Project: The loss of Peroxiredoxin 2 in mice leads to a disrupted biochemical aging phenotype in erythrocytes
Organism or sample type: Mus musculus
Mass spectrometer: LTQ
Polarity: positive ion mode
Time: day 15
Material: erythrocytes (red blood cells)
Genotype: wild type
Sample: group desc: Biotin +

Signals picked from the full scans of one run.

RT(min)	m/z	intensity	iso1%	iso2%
6.28	329.7	5.6e4	-	-
6.28	432.4	4.6e4	-	-
6.28	415.3	3.9e4	-	-
6.28	383.4	3.6e4	-	-
6.28	495.0	3.6e4	-	-
6.28	502.8	3.5e4	-	-
6.28	251.1	3.1e4	-	-
6.28	511.4	2.7e4	-	-
6.28	346.3	2.7e4	-	-
6.28	284.1	2.7e4	-	-
6.28	265.1	2.7e4	-	-
6.28	514.4	2.5e4	-	-
6.28	496.0	2.4e4	-	-
6.28	457.3	2.3e4	-	-
6.28	190.1	2.3e4	-	-
6.28	887.4	2.1e4	-	-
6.28	871.4	2.0e4	-	-
6.28	525.1	1.9e4	-	-
6.28	873.6	1.9e4	-	-
6.28	668.4	1.7e4	-	-
6.28	516.9	1.3e4	-	-
6.28	330.7	5.1e4	-	-
6.28	188.1	4.2e4	-	-
6.28	268.1	3.4e4	-	-
6.28	385.4	3.1e4	-	-
6.28	301.0	2.8e4	-	-
6.28	269.2	2.6e4	-	-
6.28	393.3	2.5e4	-	-
6.28	275.1	2.3e4	-	-
6.28	524.3	2.1e4	-	-
6.28	291.2	1.6e4	-	-
6.28	574.3	1.2e4	-	-
6.29	326.7	5.4e4	-	-
6.29	412.7	3.8e4	-	-
6.29	220.0	3.0e4	-	-
6.29	267.1	2.1e4	-	-
6.29	505.2	2.0e4	-	-
6.30	114.2	4.8e4	-	-
6.30	317.8	2.8e4	-	-
6.30	322.7	2.8e4	-	-
